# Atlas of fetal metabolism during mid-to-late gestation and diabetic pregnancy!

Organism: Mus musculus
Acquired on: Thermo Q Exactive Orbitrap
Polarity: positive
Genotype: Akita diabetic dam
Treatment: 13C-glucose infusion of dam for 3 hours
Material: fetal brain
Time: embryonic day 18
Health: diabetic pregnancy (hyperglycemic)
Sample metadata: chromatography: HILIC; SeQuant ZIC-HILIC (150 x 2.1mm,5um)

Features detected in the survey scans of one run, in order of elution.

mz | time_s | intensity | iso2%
168.0648 | 178 | 5.6e4 | -
164.0368 | 178 | 4.2e4 | -
394.3507 | 178 | 1.9e4 | -
290.2674 | 178 | 1.8e4 | -
181.0521 | 178 | 1.5e4 | -
200.1637 | 178 | 1.4e4 | -
384.2188 | 178 | 1.3e4 | -
171.1160 | 178 | 1.3e4 | -
144.9268 | 178 | 1.2e4 | -
122.0809 | 178 | 1.2e4 | -
286.1018 | 181 | 1.6e5 | -
169.0601 | 181 | 1.1e5 | -
154.0603 | 181 | 5.8e4 | -
168.1012 | 181 | 3.7e4 | -
308.0836 | 181 | 2.8e4 | -
260.1591 | 181 | 2.7e4 | -
254.1010 | 181 | 2.6e4 | -
240.1009 | 181 | 2.5e4 | -
113.0708 | 181 | 2.2e4 | -
312.2518 | 181 | 2.0e4 | -
748.5236 | 181 | 1.9e4 | -
241.1038 | 181 | 1.6e4 | -
206.0802 | 184 | 1.2e5 | -
282.3078 | 184 | 6.1e4 | -
282.2427 | 184 | 6.0e4 | -
462.1495 | 184 | 4.4e4 | -
304.2983 | 184 | 4.1e4 | -
224.0906 | 184 | 3.9e4 | -
377.1436 | 184 | 3.7e4 | -
305.0842 | 184 | 2.5e4 | -
220.1354 | 184 | 2.5e4 | -
223.1067 | 184 | 2.4e4 | -
135.0661 | 184 | 2.4e4 | -
297.2602 | 184 | 1.8e4 | -
226.0813 | 184 | 1.8e4 | -
151.0608 | 187 | 2.1e5 | -
309.3246 | 187 | 1.2e5 | -
229.0809 | 187 | 2.8e4 | -
164.0911 | 187 | 2.1e4 | -
236.1117 | 187 | 1.7e4 | -
311.1256 | 187 | 1.6e4 | -
259.2814 | 187 | 1.6e4 | -
312.1285 | 190 | 1.3e5 | -
220.1083 | 190 | 1.1e5 | -
276.1793 | 190 | 6.0e4 | -
206.0474 | 190 | 5.1e4 | -
220.0316 | 190 | 3.8e4 | -
220.1025 | 190 | 3.8e4 | -
454.1889 | 190 | 2.5e4 | -
332.1836 | 190 | 2.4e4 | -
180.0867 | 190 | 2.0e4 | -
239.1743 | 190 | 1.7e4 | -
229.2345 | 190 | 1.5e4 | -
217.1174 | 194 | 8.5e4 | -
212.0629 | 194 | 5.1e4 | -
220.0288 | 194 | 3.8e4 | -
219.0175 | 194 | 1.8e4 | -
238.1791 | 194 | 1.5e4 | -
219.0878 | 194 | 1.4e4 | -
258.0726 | 197 | 1.3e5 | -
220.1496 | 197 | 6.9e4 | -
220.1273 | 197 | 6.3e4 | -
217.0811 | 197 | 6.1e4 | -
178.0525 | 197 | 3.4e4 | -
150.1119 | 197 | 2.9e4 | -
220.0923 | 197 | 2.8e4 | -
98.0231 | 197 | 2.1e4 | -
415.2090 | 197 | 1.5e4 | -
149.1166 | 197 | 1.5e4 | -
264.0806 | 200 | 4.0e4 | -
220.0993 | 200 | 2.0e4 | -
122.0597 | 200 | 1.1e4 | -
453.1854 | 203 | 1.2e5 | -
220.1057 | 203 | 9.5e4 | -
113.0344 | 203 | 4.1e4 | -
245.1170 | 203 | 2.0e4 | -
434.0365 | 203 | 1.8e4 | -
251.0765 | 203 | 1.4e4 | -
220.0815 | 206 | 9.6e4 | -
461.2081 | 206 | 9.0e4 | -
281.2937 | 206 | 7.8e4 | -
246.1131 | 206 | 7.3e4 | -
346.0718 | 206 | 1.7e4 | -
227.1014 | 206 | 1.7e4 | -
405.1974 | 206 | 1.6e4 | -
193.0010 | 206 | 1.5e4 | -
280.0890 | 206 | 1.3e4 | -
330.2008 | 206 | 1.1e4 | -
256.1744 | 206 | 1.1e4 | -
184.0960 | 210 | 8.5e4 | -
245.0943 | 210 | 5.4e4 | -
324.0898 | 210 | 5.0e4 | -
276.1944 | 210 | 4.5e4 | -
269.0995 | 210 | 1.7e4 | -
323.0937 | 210 | 1.6e4 | -
213.1119 | 210 | 1.2e4 | -
323.1795 | 213 | 1.8e5 | -
90.0552 | 213 | 6.4e4 | -
479.1896 | 213 | 6.3e4 | -
182.0553 | 213 | 6.0e4 | -
248.1686 | 213 | 5.0e4 | -
257.1117 | 213 | 4.2e4 | -
165.0855 | 213 | 4.2e4 | -
342.2004 | 213 | 3.8e4 | -
220.1313 | 213 | 3.7e4 | -
390.2214 | 213 | 3.0e4 | -
135.0750 | 213 | 2.9e4 | -
257.1676 | 213 | 1.8e4 | -
255.1437 | 213 | 1.7e4 | -
187.0956 | 213 | 1.4e4 | -
177.0539 | 213 | 1.2e4 | -
186.1844 | 213 | 1.2e4 | -
172.0597 | 213 | 1.1e4 | -
114.0545 | 216 | 1.0e5 | -
220.1537 | 216 | 8.5e4 | -
242.1117 | 216 | 6.1e4 | -
313.1740 | 216 | 5.9e4 | -
139.0496 | 216 | 5.3e4 | -
182.0473 | 216 | 4.9e4 | -
212.0735 | 216 | 3.5e4 | -
126.0658 | 216 | 3.1e4 | -
220.0963 | 216 | 2.6e4 | -
151.0860 | 216 | 1.6e4 | -
243.1363 | 216 | 1.5e4 | -
469.1938 | 216 | 1.4e4 | -
104.0592 | 216 | 1.1e4 | -
146.0806 | 219 | 1.3e5 | 18
192.0858 | 219 | 1.1e5 | -
190.0137 | 219 | 7.1e4 | -
174.0751 | 219 | 3.6e4 | -
234.9813 | 219 | 2.6e4 | -
212.1139 | 219 | 2.3e4 | -
328.1373 | 219 | 2.1e4 | -
220.0929 | 219 | 2.0e4 | -
214.0677 | 219 | 1.6e4 | -
143.0697 | 219 | 1.6e4 | -
392.2852 | 219 | 9.9e3 | -
171.0756 | 222 | 1.7e5 | 15
219.1410 | 222 | 1.6e5 | -
211.9954 | 222 | 6.4e4 | -
200.0910 | 222 | 6.0e4 | -
185.0584 | 222 | 5.2e4 | -
401.1003 | 222 | 4.9e4 | -
195.0959 | 222 | 3.7e4 | -
213.0514 | 222 | 3.6e4 | -
126.0216 | 222 | 3.5e4 | -
258.1688 | 222 | 3.2e4 | -
205.1176 | 222 | 2.9e4 | -
246.1437 | 222 | 2.6e4 | -
137.0583 | 222 | 2.5e4 | -
139.0418 | 222 | 2.3e4 | -
169.0852 | 222 | 2.3e4 | -
158.0951 | 222 | 1.8e4 | -
176.0697 | 222 | 1.6e4 | -
360.1182 | 222 | 1.2e4 | -
208.0630 | 222 | 1.1e4 | -
215.1381 | 226 | 9.4e4 | -
220.1439 | 226 | 7.8e4 | -
218.1014 | 226 | 5.9e4 | -
252.0887 | 226 | 3.1e4 | -
380.1894 | 226 | 3.0e4 | -
186.0752 | 226 | 3.0e4 | -
114.0609 | 226 | 2.7e4 | -
221.1476 | 226 | 2.2e4 | -
124.0390 | 226 | 1.7e4 | -
317.1524 | 226 | 1.5e4 | -
114.0549 | 229 | 1.7e5 | -
210.1328 | 229 | 1.4e5 | -
333.1752 | 229 | 6.4e4 | -
136.0477 | 229 | 4.3e4 | -
192.0680 | 229 | 4.2e4 | -
423.0820 | 229 | 3.9e4 | -
302.3037 | 229 | 3.4e4 | -
300.2881 | 229 | 2.7e4 | -
365.2050 | 229 | 2.7e4 | -
271.0908 | 229 | 2.2e4 | -
346.1591 | 229 | 1.7e4 | -
235.0737 | 229 | 1.5e4 | -
156.0647 | 229 | 1.4e4 | -
225.1335 | 229 | 1.3e4 | -
192.1666 | 229 | 1.2e4 | -
325.1522 | 232 | 9.5e4 | -
385.1949 | 232 | 9.5e4 | -
413.1216 | 232 | 7.9e4 | -
115.0630 | 232 | 6.4e4 | -
146.1170 | 232 | 6.2e4 | -
134.0717 | 232 | 5.3e4 | -
115.0864 | 232 | 5.1e4 | -
228.2675 | 232 | 4.9e4 | -
128.0702 | 232 | 3.0e4 | -
203.1379 | 232 | 2.6e4 | -
152.0561 | 232 | 2.6e4 | -
416.0258 | 232 | 1.5e4 | -
415.1281 | 232 | 1.4e4 | -
212.3408 | 232 | 1.1e4 | -
166.1057 | 235 | 1.1e5 | -
103.0541 | 235 | 1.1e5 | -
166.0563 | 235 | 7.0e4 | -
114.0790 | 235 | 5.7e4 | -
355.0913 | 235 | 4.9e4 | -
149.0801 | 235 | 4.8e4 | -
227.1238 | 235 | 4.5e4 | -
333.1096 | 235 | 4.5e4 | -
152.0370 | 235 | 3.8e4 | -
114.0627 | 235 | 3.2e4 | -
253.0919 | 235 | 2.8e4 | -
421.1357 | 235 | 2.7e4 | -
180.0319 | 235 | 2.2e4 | -
175.1071 | 235 | 2.2e4 | -
624.2076 | 235 | 1.9e4 | -
394.1869 | 235 | 1.6e4 | -
248.1625 | 235 | 1.1e4 | -
283.1385 | 235 | 1.1e4 | -
404.2159 | 238 | 1.6e5 | -
212.1292 | 238 | 1.3e5 | -
188.0673 | 238 | 1.3e5 | -
181.0520 | 238 | 9.7e4 | -
118.0649 | 238 | 7.5e4 | -
190.0856 | 238 | 6.4e4 | -
131.0487 | 238 | 6.3e4 | -
336.1902 | 238 | 5.0e4 | -
212.1077 | 238 | 4.9e4 | -
204.0411 | 238 | 4.3e4 | -
294.1532 | 238 | 4.3e4 | -
207.1122 | 238 | 3.3e4 | -
77.0382 | 238 | 2.9e4 | -
346.1302 | 238 | 2.8e4 | -
447.3559 | 238 | 2.6e4 | -
383.1790 | 238 | 2.4e4 | -
548.2935 | 238 | 2.2e4 | -
269.1481 | 238 | 1.8e4 | -
188.0369 | 238 | 1.6e4 | -
295.1563 | 238 | 1.5e4 | -
231.1327 | 238 | 1.2e4 | -
228.2311 | 241 | 1.7e5 | -
166.1113 | 241 | 1.4e5 | -
167.0828 | 241 | 1.4e5 | -
212.0599 | 241 | 1.2e5 | -
149.0591 | 241 | 1.0e5 | -
166.1411 | 241 | 9.5e4 | -
210.0493 | 241 | 8.9e4 | -
167.0750 | 241 | 6.4e4 | -
138.0543 | 241 | 5.4e4 | -
166.0665 | 241 | 5.2e4 | -
170.0916 | 241 | 4.4e4 | -
472.1794 | 241 | 3.5e4 | -
326.1442 | 241 | 3.5e4 | -
237.1949 | 241 | 3.2e4 | -
352.1219 | 241 | 3.2e4 | -
107.0490 | 241 | 3.1e4 | -
235.1164 | 241 | 3.0e4 | -
91.0538 | 241 | 2.5e4 | -
517.1998 | 241 | 2.3e4 | -
244.0623 | 241 | 2.3e4 | -
274.1747 | 241 | 2.1e4 | -
169.1328 | 241 | 2.0e4 | -
262.1917 | 241 | 1.8e4 | -
171.0878 | 241 | 1.8e4 | -
121.0775 | 241 | 1.6e4 | -
478.2521 | 241 | 1.6e4 | -
115.0581 | 241 | 1.6e4 | -
114.0984 | 241 | 1.5e4 | -
339.1393 | 241 | 1.4e4 | -
166.0281 | 244 | 1.3e5 | -
120.0654 | 244 | 8.4e4 | -
382.1985 | 244 | 6.7e4 | -
227.1379 | 244 | 5.1e4 | -
245.0756 | 244 | 4.3e4 | -
164.0734 | 244 | 2.2e4 | -
267.0573 | 244 | 2.1e4 | -
374.1038 | 244 | 2.0e4 | -
148.1326 | 244 | 1.9e4 | -
454.1172 | 244 | 1.9e4 | -
178.0348 | 244 | 1.9e4 | -
201.1226 | 244 | 1.8e4 | -
227.1128 | 244 | 1.7e4 | -
322.1048 | 244 | 1.6e4 | -
117.1020 | 244 | 1.5e4 | -
174.1270 | 244 | 1.5e4 | -
414.1247 | 244 | 1.4e4 | -
198.1227 | 244 | 1.4e4 | -
193.0939 | 248 | 1.5e5 | -
478.1443 | 248 | 9.6e4 | -
166.0998 | 248 | 5.4e4 | -
212.0804 | 248 | 5.0e4 | -
184.1170 | 248 | 5.0e4 | -
212.1162 | 248 | 4.5e4 | -
113.0344 | 248 | 4.3e4 | -
329.0824 | 248 | 2.5e4 | -
320.0948 | 248 | 2.1e4 | -
150.0756 | 248 | 2.1e4 | -
180.1011 | 248 | 2.1e4 | -
362.0838 | 248 | 1.9e4 | -
200.1273 | 248 | 1.9e4 | -
437.1673 | 248 | 1.9e4 | -
239.1012 | 248 | 1.4e4 | -
212.0629 | 251 | 9.4e4 | -
158.0805 | 251 | 8.4e4 | -
269.0730 | 251 | 6.2e4 | -
330.0579 | 251 | 5.2e4 | -
480.1599 | 251 | 4.0e4 | -
258.0797 | 251 | 3.9e4 | -
252.1237 | 251 | 3.4e4 | -
212.0519 | 251 | 3.3e4 | -
189.0722 | 251 | 3.1e4 | -
271.1386 | 251 | 2.8e4 | -
159.0619 | 251 | 2.7e4 | -
212.0773 | 251 | 2.5e4 | -
203.1017 | 251 | 2.4e4 | -
139.0973 | 251 | 2.2e4 | -
301.1377 | 251 | 2.2e4 | -
255.1331 | 251 | 2.2e4 | -
248.0629 | 251 | 1.6e4 | -
405.1978 | 251 | 1.0e4 | -
119.0700 | 254 | 6.6e4 | -
209.0679 | 254 | 6.6e4 | -
176.0910 | 254 | 5.9e4 | -
233.1119 | 254 | 5.6e4 | -
250.1033 | 254 | 5.0e4 | -
254.1392 | 254 | 4.6e4 | -
247.0912 | 254 | 3.2e4 | -
232.1281 | 254 | 2.3e4 | -
101.0597 | 254 | 1.9e4 | -
298.1651 | 254 | 1.5e4 | -
122.0808 | 254 | 1.5e4 | -
275.1586 | 257 | 4.6e4 | -
253.1280 | 257 | 2.5e4 | -
168.0760 | 257 | 2.4e4 | -
231.1067 | 257 | 2.2e4 | -
194.0473 | 257 | 2.0e4 | -
211.1076 | 257 | 1.8e4 | -
468.2414 | 257 | 1.4e4 | -
267.1325 | 261 | 1.4e5 | -
212.1266 | 261 | 1.3e5 | -
200.2364 | 261 | 1.3e5 | -
138.0424 | 261 | 1.1e5 | -
148.0960 | 261 | 8.9e4 | -
307.1495 | 261 | 5.9e4 | -
268.1740 | 261 | 4.3e4 | -
144.0948 | 261 | 4.1e4 | -
129.1020 | 261 | 4.1e4 | -
188.0910 | 261 | 3.9e4 | -
154.0716 | 261 | 2.8e4 | -
350.1425 | 261 | 2.7e4 | -
438.1944 | 261 | 2.3e4 | -
243.1691 | 261 | 2.0e4 | -
298.1841 | 261 | 1.9e4 | -
215.1017 | 261 | 1.9e4 | -
107.0702 | 261 | 1.2e4 | -
132.0894 | 264 | 3.8e4 | -
364.1344 | 264 | 3.2e4 | -
273.0827 | 264 | 3.1e4 | -
210.0782 | 264 | 2.8e4 | -
162.0211 | 264 | 2.2e4 | -
157.0601 | 264 | 2.0e4 | -
200.0534 | 264 | 1.7e4 | -
505.2184 | 264 | 1.6e4 | -
95.0604 | 264 | 1.5e4 | -
311.0384 | 264 | 1.2e4 | -
220.0998 | 267 | 1.7e5 | -
221.1031 | 267 | 1.7e5 | -
350.1902 | 267 | 1.1e5 | 28
217.0673 | 267 | 7.0e4 | -
136.0751 | 267 | 6.3e4 | -
173.1278 | 267 | 5.1e4 | -
161.0914 | 267 | 4.0e4 | -
269.1359 | 267 | 3.4e4 | -
324.1270 | 267 | 3.4e4 | -
197.1123 | 267 | 2.6e4 | -
387.0843 | 267 | 2.2e4 | -
197.9799 | 267 | 2.1e4 | -
120.0440 | 267 | 1.7e4 | -
119.0350 | 267 | 1.5e4 | -
165.0854 | 270 | 1.8e5 | -
175.0009 | 270 | 1.7e5 | -
132.0607 | 270 | 1.5e5 | -
345.1286 | 270 | 1.3e5 | -
295.0646 | 270 | 1.1e5 | -
420.1776 | 270 | 1.0e5 | -
204.1106 | 270 | 8.8e4 | -
198.0865 | 270 | 6.0e4 | -
184.0569 | 270 | 4.1e4 | -
186.0865 | 270 | 3.9e4 | -
176.0650 | 270 | 3.7e4 | -
137.0514 | 270 | 3.6e4 | -
131.0529 | 270 | 3.4e4 | -
300.1191 | 270 | 3.3e4 | -
373.1617 | 270 | 3.2e4 | -
307.0919 | 270 | 2.9e4 | -
221.0910 | 270 | 2.8e4 | -
174.0542 | 270 | 2.7e4 | -
370.1134 | 270 | 2.5e4 | -
144.1060 | 270 | 2.5e4 | -
427.1801 | 270 | 2.3e4 | -
388.1326 | 270 | 2.2e4 | -
210.0886 | 270 | 1.8e4 | -
175.9980 | 270 | 1.7e4 | -
145.0984 | 270 | 1.6e4 | -
241.0782 | 274 | 1.9e5 | 25
76.0760 | 274 | 1.7e5 | -
